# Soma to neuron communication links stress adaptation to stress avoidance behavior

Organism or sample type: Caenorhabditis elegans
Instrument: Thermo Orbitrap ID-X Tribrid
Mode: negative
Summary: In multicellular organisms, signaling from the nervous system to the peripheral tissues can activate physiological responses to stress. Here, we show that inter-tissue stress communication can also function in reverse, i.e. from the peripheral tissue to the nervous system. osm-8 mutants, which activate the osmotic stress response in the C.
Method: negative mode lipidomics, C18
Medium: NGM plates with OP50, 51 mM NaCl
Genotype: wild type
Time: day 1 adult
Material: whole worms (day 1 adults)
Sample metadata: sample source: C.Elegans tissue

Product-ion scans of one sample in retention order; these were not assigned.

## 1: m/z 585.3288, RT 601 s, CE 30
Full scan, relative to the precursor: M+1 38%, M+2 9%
strong (>30%): 159.0847
weak (<5%): 160.0872

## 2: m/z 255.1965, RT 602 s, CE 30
strong (>30%): 255.1972
weak (<5%): 64.0800

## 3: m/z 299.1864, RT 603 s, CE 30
strong (>30%): 59.0138 87.0089 113.0605 299.1898
medium (5-30%): 56.0446 145.8255 189.9200 267.8443

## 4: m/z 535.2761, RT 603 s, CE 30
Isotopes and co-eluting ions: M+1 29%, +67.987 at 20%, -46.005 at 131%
strong (>30%): 59.0139 61.0215 62.0266 186.0156 211.8657

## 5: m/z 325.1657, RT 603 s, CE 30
strong (>30%): 113.0742 281.2110

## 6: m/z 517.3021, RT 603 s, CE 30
strong (>30%): 59.0140 113.0608 379.3479
medium (5-30%): 217.8691 498.8106

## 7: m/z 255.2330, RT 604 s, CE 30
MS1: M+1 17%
strong (>30%): 255.2326
weak (<5%): 87.0087

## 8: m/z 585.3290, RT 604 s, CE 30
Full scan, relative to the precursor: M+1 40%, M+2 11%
strong (>30%): 159.0846 160.0865 161.0803
weak (<5%): 162.0863 572.2968

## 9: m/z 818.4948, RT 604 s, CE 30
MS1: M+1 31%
strong (>30%): 255.2332 301.2178
medium (5-30%): 127.9305 140.0117 196.0399 257.2281 259.2694 388.8993 558.8054 736.4887

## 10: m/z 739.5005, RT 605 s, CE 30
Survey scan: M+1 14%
strong (>30%): 255.2329 256.2363 257.2394 277.2177 301.2179 302.2214 303.2230
medium (5-30%): 258.2345 304.2275 739.5096

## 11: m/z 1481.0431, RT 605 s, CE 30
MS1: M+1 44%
strong (>30%): 255.2324 301.2176 302.2210 736.4904
medium (5-30%): 256.2377 257.2282 452.2810 622.3726 737.4994 1067.2306

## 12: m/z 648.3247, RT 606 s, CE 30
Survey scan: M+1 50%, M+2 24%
strong (>30%): 75.9614 151.0286 219.8663 362.3816 400.7940

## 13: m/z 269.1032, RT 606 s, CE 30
strong (>30%): 236.9424

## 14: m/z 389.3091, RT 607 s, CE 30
strong (>30%): 59.0138
medium (5-30%): 58.3215 62.0834 74.8228 87.0088 116.2339

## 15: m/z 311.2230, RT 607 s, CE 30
strong (>30%): 223.2065 311.2228

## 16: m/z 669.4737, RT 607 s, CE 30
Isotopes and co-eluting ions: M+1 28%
strong (>30%): 98.9720 102.1258 134.0559 262.7057 318.3704 397.8784 605.5203

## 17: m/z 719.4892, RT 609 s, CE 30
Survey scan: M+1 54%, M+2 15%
strong (>30%): 413.3741 508.3542 567.1056

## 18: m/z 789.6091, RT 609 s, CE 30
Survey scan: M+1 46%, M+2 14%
strong (>30%): 281.2479 301.2185
medium (5-30%): 227.2021 241.2165 267.2348 334.6609 522.4236

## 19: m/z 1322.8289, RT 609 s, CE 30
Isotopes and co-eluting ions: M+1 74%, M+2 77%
strong (>30%): 255.2328 301.2186 670.7022 736.4948
medium (5-30%): 137.0985 213.2567 444.8698

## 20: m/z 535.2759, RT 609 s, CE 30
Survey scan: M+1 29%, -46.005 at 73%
strong (>30%): 57.0345 59.0139 68.6176 80.8752 85.2991

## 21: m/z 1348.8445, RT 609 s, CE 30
strong (>30%): 281.2496 301.2175 762.5098
medium (5-30%): 257.2274 476.5095

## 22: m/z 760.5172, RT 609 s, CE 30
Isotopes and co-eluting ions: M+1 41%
strong (>30%): 267.2328 268.2363 281.2494 282.2515 760.5247
medium (5-30%): 152.9960 253.2181 255.2328 269.2493 295.2649

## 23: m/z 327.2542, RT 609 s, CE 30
strong (>30%): 59.0136 309.2446 327.2567
medium (5-30%): 51.9862

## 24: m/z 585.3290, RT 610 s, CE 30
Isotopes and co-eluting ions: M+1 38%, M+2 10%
strong (>30%): 159.0849
weak (<5%): 160.0866

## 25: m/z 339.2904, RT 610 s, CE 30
strong (>30%): 50.0009 63.9179 127.9679

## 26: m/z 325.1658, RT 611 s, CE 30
strong (>30%): 55.5197 61.3918 98.3460 113.3012 126.8061

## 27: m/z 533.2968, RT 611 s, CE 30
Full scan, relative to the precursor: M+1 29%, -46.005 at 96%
strong (>30%): 59.0139 269.8929 525.8226

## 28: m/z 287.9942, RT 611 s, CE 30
strong (>30%): 59.0138
medium (5-30%): 185.9639 203.9735 227.9743

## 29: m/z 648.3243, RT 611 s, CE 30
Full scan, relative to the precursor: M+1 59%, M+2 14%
strong (>30%): 91.5426 118.1050 184.5860 215.4773 297.9158 401.8333

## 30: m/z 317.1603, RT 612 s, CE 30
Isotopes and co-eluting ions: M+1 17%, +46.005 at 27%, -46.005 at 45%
strong (>30%): 59.0139 87.0090 99.0453 317.1584
medium (5-30%): 95.0503 215.7644 248.9642

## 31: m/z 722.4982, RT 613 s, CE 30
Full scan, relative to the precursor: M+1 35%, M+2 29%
strong (>30%): 112.1932 372.5458

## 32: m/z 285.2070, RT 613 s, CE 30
strong (>30%): 59.0139 87.0086 285.2060
medium (5-30%): 57.0348 84.0247 236.1561

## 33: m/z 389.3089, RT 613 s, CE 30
strong (>30%): 59.0139
medium (5-30%): 85.2331 99.8016 131.9221 145.5057 194.9722 199.6820

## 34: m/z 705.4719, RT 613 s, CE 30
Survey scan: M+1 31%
strong (>30%): 357.1667 366.7545 376.0438 392.3089 633.5427

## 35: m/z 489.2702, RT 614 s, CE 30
strong (>30%): 59.0138 66.0874 179.7885 189.1306 311.7356 485.7178

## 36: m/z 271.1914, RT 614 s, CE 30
strong (>30%): 254.1716 271.1925

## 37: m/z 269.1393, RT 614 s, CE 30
strong (>30%): 155.0472

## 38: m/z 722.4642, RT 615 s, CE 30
strong (>30%): 200.9868 340.3778 650.6647

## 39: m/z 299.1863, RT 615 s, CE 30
strong (>30%): 57.0615 59.0136 69.0204 87.0090 164.2127 290.7454 299.1891

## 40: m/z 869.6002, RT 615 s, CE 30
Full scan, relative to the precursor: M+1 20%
strong (>30%): 279.2346 280.2370 281.2412 305.2484 306.2524 307.2561 795.5609
medium (5-30%): 168.0422 308.2616 504.5649

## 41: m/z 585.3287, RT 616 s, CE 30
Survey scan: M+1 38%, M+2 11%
strong (>30%): 159.0847
weak (<5%): 160.0865

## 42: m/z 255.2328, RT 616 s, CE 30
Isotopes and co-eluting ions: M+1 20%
strong (>30%): 255.2327
weak (<5%): 144.9874

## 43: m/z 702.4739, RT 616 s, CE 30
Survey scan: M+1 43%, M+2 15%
strong (>30%): 227.2016 242.2215 267.2337 279.2331 280.2373
medium (5-30%): 102.0927 102.9284 144.8154 560.1111 598.5352

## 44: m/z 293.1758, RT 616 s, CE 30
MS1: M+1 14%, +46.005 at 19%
strong (>30%): 68.8524 193.1596 223.9184 253.5221 293.1784

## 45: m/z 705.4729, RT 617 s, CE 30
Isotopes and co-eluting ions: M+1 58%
strong (>30%): 80.3859 89.3233 106.6360 178.9253 392.7549

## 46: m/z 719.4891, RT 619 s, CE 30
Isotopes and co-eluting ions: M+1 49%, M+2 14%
strong (>30%): 218.4769 225.6829 249.1406 274.8292 301.2163

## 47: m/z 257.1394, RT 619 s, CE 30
strong (>30%): 57.0345 78.0228 87.0088 153.0929 155.0716 188.7796 206.1843 257.1415

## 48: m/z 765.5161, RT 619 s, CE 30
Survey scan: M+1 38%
strong (>30%): 255.2333 277.2171 303.2332
medium (5-30%): 224.0697 279.2327 281.2489 303.2755 304.2377
weak (<5%): 168.0440 480.3094

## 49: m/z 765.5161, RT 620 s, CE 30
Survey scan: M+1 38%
strong (>30%): 255.2343 303.2326
medium (5-30%): 201.0649 277.2179 281.2499 282.2526 302.2231 304.2320

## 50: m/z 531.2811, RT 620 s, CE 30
strong (>30%): 57.5718 59.0139 102.5802 165.4790 196.3184 252.6230 461.5169
medium (5-30%): 97.6149

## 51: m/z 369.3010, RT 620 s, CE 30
strong (>30%): 59.0138 99.9446 142.0720 323.4003 340.0967

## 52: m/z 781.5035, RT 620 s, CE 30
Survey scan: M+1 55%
strong (>30%): 121.0300 279.2326 281.2502 305.2496
medium (5-30%): 359.7721 381.0658 700.4938 781.5025

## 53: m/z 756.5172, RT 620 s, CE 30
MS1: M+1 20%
strong (>30%): 279.2321 756.5261
medium (5-30%): 80.9250 242.2218 254.0846 269.2487 280.2376 281.2465 295.2305 306.2539

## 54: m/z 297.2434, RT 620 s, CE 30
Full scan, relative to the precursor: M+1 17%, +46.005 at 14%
strong (>30%): 297.2430
medium (5-30%): 297.0475 297.1734 297.2057 297.2796

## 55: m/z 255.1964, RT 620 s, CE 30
strong (>30%): 255.2325
medium (5-30%): 255.1970
weak (<5%): 255.1244 255.1606 255.2596

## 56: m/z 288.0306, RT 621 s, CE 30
strong (>30%): 59.0139
medium (5-30%): 203.9728 227.9724
weak (<5%): 185.9640 228.9807

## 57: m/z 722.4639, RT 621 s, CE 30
strong (>30%): 169.1790 235.6119 534.2697

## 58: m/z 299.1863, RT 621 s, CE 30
strong (>30%): 59.0139 87.0087 87.0447 169.0505 184.8279

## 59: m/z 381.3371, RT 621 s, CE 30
strong (>30%): 381.3402
medium (5-30%): 50.6886 54.8401 108.4800 170.9285 191.1449 340.5508

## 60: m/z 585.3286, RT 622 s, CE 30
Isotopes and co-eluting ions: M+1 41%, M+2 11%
strong (>30%): 159.0848
weak (<5%): 160.0866

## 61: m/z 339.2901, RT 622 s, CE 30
strong (>30%): 83.6054 139.5976

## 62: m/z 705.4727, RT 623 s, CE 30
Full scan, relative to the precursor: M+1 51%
strong (>30%): 96.4526 101.2182 575.8208

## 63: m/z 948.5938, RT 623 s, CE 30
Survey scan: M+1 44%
strong (>30%): 141.0168
medium (5-30%): 303.2345
weak (<5%): 128.7348 565.8171

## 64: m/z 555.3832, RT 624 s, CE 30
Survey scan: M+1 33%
strong (>30%): 555.3846
medium (5-30%): 59.0141 186.0833 401.7198

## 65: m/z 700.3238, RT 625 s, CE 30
strong (>30%): 241.2173 279.2330
weak (<5%): 140.0116 196.0381 267.2335 438.2623

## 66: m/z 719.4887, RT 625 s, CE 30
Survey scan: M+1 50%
strong (>30%): 79.9748 114.8570 184.8766

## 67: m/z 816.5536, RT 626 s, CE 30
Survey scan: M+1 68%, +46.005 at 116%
strong (>30%): 267.2321 301.2179 307.2643
medium (5-30%): 93.8943 98.9106 235.7894 373.1269

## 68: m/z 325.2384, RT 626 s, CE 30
strong (>30%): 157.1856 325.2381

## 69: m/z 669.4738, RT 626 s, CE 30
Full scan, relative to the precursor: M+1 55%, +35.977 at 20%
strong (>30%): 147.1904 229.7785 429.2226 569.8201

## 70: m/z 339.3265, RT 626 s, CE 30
strong (>30%): 339.3298
medium (5-30%): 73.0457 317.9742

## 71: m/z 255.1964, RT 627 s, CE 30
strong (>30%): 255.2325
medium (5-30%): 255.1967
weak (<5%): 255.2601

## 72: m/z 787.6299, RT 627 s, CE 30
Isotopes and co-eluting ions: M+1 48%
strong (>30%): 267.2326 268.2369 281.2498 282.2524
medium (5-30%): 269.2486 279.2338 280.2371 303.2325 305.2509 307.2668

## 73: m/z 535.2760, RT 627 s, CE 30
strong (>30%): 57.5644 59.0136 77.5887 78.3517 87.1935 97.0662 168.2674 242.3620 386.4913 456.0754

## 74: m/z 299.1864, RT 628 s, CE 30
strong (>30%): 59.0139 78.9390 87.0087 217.0032 299.1891

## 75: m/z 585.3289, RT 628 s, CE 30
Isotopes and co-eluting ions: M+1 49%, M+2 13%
strong (>30%): 159.0846
medium (5-30%): 66.3363 102.1932 114.6507 166.0309 168.7746 193.5441 295.1386 498.6191

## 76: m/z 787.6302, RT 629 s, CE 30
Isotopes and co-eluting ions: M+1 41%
strong (>30%): 267.2348 268.2368 301.2186 303.2330 305.2487 307.2659
medium (5-30%): 281.2491 282.2511 407.6771 716.4853

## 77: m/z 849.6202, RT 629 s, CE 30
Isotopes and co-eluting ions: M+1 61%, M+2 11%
strong (>30%): 99.0086
weak (<5%): 90.2125 202.7560 235.6902 294.9109

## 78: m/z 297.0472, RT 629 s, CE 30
strong (>30%): 56.2491 78.5868 80.7386 87.2588 102.6920 182.2543 245.3617

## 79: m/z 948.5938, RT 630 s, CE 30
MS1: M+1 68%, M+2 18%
strong (>30%): 141.0168
medium (5-30%): 765.6176 938.1218
weak (<5%): 113.9246 316.0488 765.4363

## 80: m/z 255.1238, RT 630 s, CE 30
strong (>30%): 87.0083 255.1236

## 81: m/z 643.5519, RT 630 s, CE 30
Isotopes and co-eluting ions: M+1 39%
strong (>30%): 169.0491 173.9941 193.1275 225.1790 268.3187 310.6783 359.1583 485.4216 537.8463 623.0349

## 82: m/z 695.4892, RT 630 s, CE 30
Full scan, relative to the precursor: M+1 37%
strong (>30%): 85.6275 230.1645 362.1660

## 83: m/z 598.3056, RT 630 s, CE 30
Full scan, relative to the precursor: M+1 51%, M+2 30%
strong (>30%): 78.1387 95.4611 110.0097 219.6476 224.2959 251.1783 279.8095

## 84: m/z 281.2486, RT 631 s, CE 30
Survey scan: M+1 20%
strong (>30%): 281.2487
weak (<5%): 281.1404 281.1824 281.3304

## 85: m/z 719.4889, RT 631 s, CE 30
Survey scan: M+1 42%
strong (>30%): 140.3883 246.3465 356.9066 393.5691 655.2822

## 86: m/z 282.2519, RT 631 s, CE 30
strong (>30%): 282.2518
medium (5-30%): 105.0484 118.8662 172.9711

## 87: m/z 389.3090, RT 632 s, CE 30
strong (>30%): 59.0138
medium (5-30%): 66.7631 74.5678 82.6304 86.0158 88.7162 250.0879

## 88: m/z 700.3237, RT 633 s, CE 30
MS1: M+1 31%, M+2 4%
strong (>30%): 239.2008 251.2016 269.2486 279.2322
medium (5-30%): 140.0119 241.2176 267.2361 281.2503 312.2901
weak (<5%): 95.9308

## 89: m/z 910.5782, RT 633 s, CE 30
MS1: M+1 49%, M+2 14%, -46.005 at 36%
strong (>30%): 141.0168
medium (5-30%): 123.7689 315.3693
weak (<5%): 235.1560

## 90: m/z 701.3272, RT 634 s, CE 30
strong (>30%): 239.2024 251.2020 252.2061 269.2489
medium (5-30%): 240.2042 270.2520 279.2336 280.2370 281.2490 328.8977

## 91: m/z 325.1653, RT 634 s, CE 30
strong (>30%): 281.2481

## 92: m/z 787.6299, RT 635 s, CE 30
strong (>30%): 267.2330 268.2364 281.2496 282.2514 301.2174 307.2645
medium (5-30%): 257.2278 279.2339 280.2382 301.2569

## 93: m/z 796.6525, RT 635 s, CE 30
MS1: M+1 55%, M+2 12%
strong (>30%): 722.6173
medium (5-30%): 168.0431 723.6198

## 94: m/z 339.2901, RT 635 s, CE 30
strong (>30%): 339.3268
weak (<5%): 339.2181 339.2411 339.4128

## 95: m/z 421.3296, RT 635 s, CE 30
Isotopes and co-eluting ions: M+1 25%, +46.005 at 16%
strong (>30%): 339.3275
medium (5-30%): 59.0138 67.0604 248.7545 326.9698 421.3336

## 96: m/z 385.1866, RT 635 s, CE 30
strong (>30%): 59.0138 385.1868

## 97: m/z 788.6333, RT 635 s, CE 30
strong (>30%): 301.2175 307.2644
medium (5-30%): 140.0113 196.0387 257.2280 268.2377 302.2202 303.2343 308.2668 504.3109

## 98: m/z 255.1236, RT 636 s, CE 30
strong (>30%): 54.0591 255.1237

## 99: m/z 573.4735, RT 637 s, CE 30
strong (>30%): 64.8685 73.5267 88.6409 106.4095 446.0697

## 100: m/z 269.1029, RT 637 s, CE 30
strong (>30%): 55.9945
